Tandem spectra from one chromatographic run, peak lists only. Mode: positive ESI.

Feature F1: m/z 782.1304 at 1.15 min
144.0804 100
145.0838 10
161.1080 23
162.1095 3
622.0295 25
623.0286 4

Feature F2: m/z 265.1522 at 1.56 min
117.0333 25
120.0816 23
123.0445 20
145.0289 81
146.0295 5
149.0602 24
161.0949 4
177.0545 100
178.0563 8
222.1129 8

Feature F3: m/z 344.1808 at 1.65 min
86.0973 9
123.0429 24
129.1003 7
135.0457 13
136.0749 10
145.0258 11
147.0440 38
163.0387 100
164.0433 7
165.0539 14

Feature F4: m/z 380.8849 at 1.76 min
84.0469 6
84.0811 5
110.0713 13
120.0779 6
129.0963 5
130.0495 8
136.0742 5
216.1143 100
217.1174 18
378.1683 7

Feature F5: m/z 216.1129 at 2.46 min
109.0532 4
135.0538 5
142.0663 6
170.0581 10
175.0832 4
188.0708 5
188.1210 4
198.0799 5
199.0876 13
216.1127 100

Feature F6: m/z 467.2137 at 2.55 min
86.0972 12
136.0756 100
137.0781 8
143.1172 23
171.1090 9
174.0914 6
202.0834 7
209.1381 6
238.0716 8
297.1072 15

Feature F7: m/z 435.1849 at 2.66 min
110.0716 8
120.0827 5
130.0556 5
134.0801 8
136.0767 9
156.0798 7
235.1058 5
256.1566 4
258.1720 12
435.1841 100

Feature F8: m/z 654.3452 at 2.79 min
169.0967 14
169.1331 33
197.1293 31
280.1254 14
286.1757 100
287.1786 17
298.1374 18
365.2170 15
369.1739 11
454.2664 33

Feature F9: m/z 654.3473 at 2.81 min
169.0971 21
169.1351 26
197.1289 35
201.0888 10
280.1306 16
286.1758 100
287.1779 20
298.1386 17
365.2162 10
454.2674 40

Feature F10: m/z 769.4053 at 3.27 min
169.1326 32
197.1273 42
268.1639 46
344.1796 100
345.1823 20
355.1951 24
415.2172 30
426.2325 33
611.3376 32
769.4058 21

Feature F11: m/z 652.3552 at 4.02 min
145.0488 9
273.2200 20
383.2921 16
412.3189 31
430.3289 33
431.3312 11
472.3402 16
535.7568 12
592.3812 100
593.3847 38

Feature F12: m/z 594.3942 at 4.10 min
161.1306 6
255.2077 33
256.2110 7
273.2175 5
435.2697 23
436.2739 7
576.3841 100
577.3865 41
578.3853 8
594.3930 20

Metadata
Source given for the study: food metagenome
Instrument: maXis
Preparation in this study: Ethanol extraction of food samples; C18 reversed-phase UHPLC, Bruker maXis Impact QTOF, positive-mode data-dependent LC-MS/MS.
Food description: tomato
Material: Tomatoes_canned_low_sodium
Extract: ethanol
Method: C18 RP-UHPLC, positive mode LC-MS/MS, Bruker maXis Impact
Dataset: GFOP - Food - Plate22 grain complex
Keywords: Global FoodOmics, GFOP, grain, complex, metabolome, microbiome
Accession: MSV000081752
